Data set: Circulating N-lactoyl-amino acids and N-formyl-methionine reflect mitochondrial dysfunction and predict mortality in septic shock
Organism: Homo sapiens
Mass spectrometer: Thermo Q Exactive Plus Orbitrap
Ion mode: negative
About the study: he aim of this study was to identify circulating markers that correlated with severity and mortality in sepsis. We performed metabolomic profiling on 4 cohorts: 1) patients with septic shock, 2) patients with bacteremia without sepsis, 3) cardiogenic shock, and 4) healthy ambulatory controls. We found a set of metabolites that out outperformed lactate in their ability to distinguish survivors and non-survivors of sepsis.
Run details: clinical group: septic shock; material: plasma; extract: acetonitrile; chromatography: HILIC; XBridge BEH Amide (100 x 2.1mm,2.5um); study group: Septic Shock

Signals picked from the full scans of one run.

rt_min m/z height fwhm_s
3.69 219.114 1.4e6 5
3.69 265.448 1.1e6 9
3.69 260.791 1.0e6 9
3.69 72.943 9.8e5 21
3.69 107.050 8.1e5 3
3.69 479.229 8.1e5 9
3.69 140.976 6.2e5 23
3.69 91.055 5.2e5 3
3.69 142.973 4.6e5 23
3.69 101.072 3.8e5 3
3.69 216.088 3.4e5 3
3.69 125.036 3.3e5 8
3.69 193.979 2.9e5 9
3.69 293.114 2.6e5 7
3.69 74.940 2.2e5 21
3.69 91.051 1.7e5 7
3.69 84.046 1.7e5 6
3.71 113.024 1.5e6 15
3.71 242.997 1.1e6 7
3.71 126.031 1.0e6 15
3.71 258.991 1.0e6 7
3.71 286.116 1.0e6 3
3.71 112.986 1.0e6 10
3.71 138.002 9.6e5 6
3.71 338.092 9.1e5 6
3.71 70.946 8.4e5 23
3.71 345.082 8.3e5 7
3.71 82.954 7.2e5 20
3.71 77.016 6.4e5 15
3.71 79.957 6.1e5 5
3.71 87.973 4.8e5 24
3.71 165.023 4.5e5 6
3.71 159.066 3.5e5 10
3.71 452.193 3.3e5 6
3.71 301.069 2.9e5 9
3.71 198.024 2.8e5 3
3.71 140.047 2.6e5 16
3.71 112.015 1.9e5 18
3.71 204.088 1.6e5 13
3.73 481.244 1.7e6 5
3.73 196.049 1.7e6 8
3.73 288.018 1.6e6 5
3.73 347.171 1.5e6 3
3.73 273.007 1.5e6 5
3.73 158.082 1.4e6 5
3.73 262.987 1.2e6 9
3.73 260.033 1.2e6 5
3.73 178.054 1.1e6 3
3.73 361.150 9.8e5 8
3.73 145.051 9.7e5 7
3.73 142.051 8.1e5 14
3.73 181.017 7.9e5 6
3.73 131.035 7.9e5 12
3.73 408.133 7.5e5 6
3.73 184.024 7.4e5 5
3.73 188.986 6.7e5 5
3.73 217.035 6.7e5 9
3.73 187.025 6.2e5 7
3.73 112.999 6.2e5 13
3.73 395.115 5.9e5 7
3.73 281.249 5.7e5 16
3.73 208.062 5.0e5 7
3.73 315.072 4.8e5 7
3.73 257.176 4.7e5 7
3.73 105.019 4.5e5 13
3.73 279.099 4.3e5 7
3.73 349.150 4.2e5 7
3.73 201.113 4.1e5 7
3.73 411.203 3.6e5 8
3.73 187.098 3.4e5 14
3.73 249.088 2.9e5 5
3.73 132.868 2.5e5 34
3.73 164.836 2.2e5 10
3.73 171.066 1.9e5 17
3.75 183.139 1.7e6 5
3.75 275.023 1.5e6 3
3.75 173.082 1.5e6 6
3.75 144.006 1.4e6 3
3.75 78.973 1.4e6 3
3.75 116.035 1.2e6 13
3.75 203.023 1.1e6 5
3.75 125.991 1.1e6 5
3.75 298.042 1.0e6 5
3.75 106.981 9.6e5 7
3.75 161.082 9.0e5 6
3.75 88.004 8.6e5 10
3.75 327.072 7.6e5 8
3.75 182.950 7.5e5 7
3.75 240.047 6.3e5 5
3.75 359.135 6.3e5 10
3.75 321.155 6.0e5 5
3.75 173.045 6.0e5 7
3.75 136.991 5.0e5 5
3.75 119.045 4.6e5 12
3.75 122.025 4.5e5 13
3.75 157.087 4.3e5 12
3.75 259.130 3.9e5 5
3.75 185.046 3.6e5 7
3.75 124.040 2.9e5 9
3.75 115.004 2.4e5 12
3.75 333.155 2.2e5 7
3.75 202.072 2.0e5 6
3.75 175.098 1.9e5 5
3.77 187.061 1.0e6 6
3.77 164.023 9.5e5 7
3.77 305.054 9.2e5 9
3.77 222.044 8.7e5 5
3.77 322.093 8.6e5 5
3.77 99.009 7.1e5 8
3.77 341.124 6.5e5 7
3.77 115.040 5.2e5 21
3.77 221.103 5.1e5 6
3.77 195.811 4.4e5 15
3.77 112.040 4.3e5 7
3.77 312.823 4.0e5 14
3.77 242.044 3.9e5 10
3.77 338.026 3.8e5 5
3.77 72.993 3.6e5 16
3.77 189.004 3.2e5 8
3.77 110.036 2.6e5 8
3.77 130.051 2.6e5 21
3.77 489.180 2.5e5 5
3.77 199.805 2.5e5 15
3.77 114.056 2.0e5 17
3.77 143.071 1.7e5 26
3.79 233.084 1.7e6 6
3.79 390.086 1.4e6 3
3.79 85.005 1.3e6 26
3.79 74.025 1.2e6 7
3.79 151.040 1.2e6 5
3.79 225.024 1.1e6 5
3.79 243.160 8.9e5 7
3.79 228.087 8.5e5 6
3.79 236.102 7.3e5 6
3.79 397.114 6.0e5 3
3.79 246.007 5.2e5 9
3.79 323.008 4.7e5 5
3.79 259.013 4.2e5 5
3.79 159.024 3.7e5 7
3.79 266.104 2.9e5 6
3.79 307.051 2.7e5 6
3.79 313.076 2.7e5 8
3.79 148.040 2.5e5 15
3.79 86.025 1.8e5 19
3.79 168.041 1.5e5 5
3.81 387.093 1.6e6 7
3.81 157.027 1.1e6 8
3.81 423.070 7.0e5 6
3.81 273.146 6.4e5 8
3.81 130.087 4.6e5 3
3.81 215.249 3.9e5 3
3.81 446.182 3.8e5 5
3.81 218.734 3.8e5 5
3.81 173.093 3.4e5 5
3.81 150.887 3.0e5 6
3.81 152.884 2.8e5 9
3.81 179.038 2.3e5 13
3.81 88.041 1.8e5 7
3.81 214.997 1.7e5 10
3.83 481.092 8.6e5 5
3.83 262.039 6.9e5 7
3.83 218.013 5.9e5 5
3.83 529.059 5.7e5 5
3.83 335.054 5.3e5 5
3.83 605.082 4.8e5 3
3.83 539.250 4.7e5 5
3.83 481.066 3.7e5 5
3.83 240.029 3.2e5 3
3.83 171.983 2.3e5 5
3.83 369.083 1.9e5 6
3.85 413.041 1.4e6 5
3.85 401.182 1.1e6 5
3.85 295.093 1.1e6 5
3.85 229.119 1.0e6 6
3.85 250.986 6.8e5 6
3.85 300.018 6.0e5 5
3.85 216.875 5.9e5 6
3.85 235.028 4.7e5 5
3.85 272.104 3.9e5 5
3.85 227.103 3.7e5 8
3.85 349.051 2.7e5 5
3.85 147.047 2.2e5 7
3.85 305.070 1.9e5 5
3.85 245.114 1.5e5 6
3.87 266.964 1.2e6 4
3.87 193.035 1.1e6 5
3.87 153.003 1.0e6 5
3.87 298.042 9.1e5 6
3.87 347.054 8.8e5 5
3.87 96.970 8.7e5 16
3.87 503.073 8.0e5 4
3.87 296.063 5.6e5 6
3.87 184.061 5.5e5 6
3.87 544.084 5.3e5 6
3.87 218.996 4.6e5 5
3.87 379.044 4.5e5 6
3.87 197.808 4.4e5 22
3.87 637.015 4.4e5 4
3.87 137.892 4.3e5 6
3.87 443.052 3.4e5 4
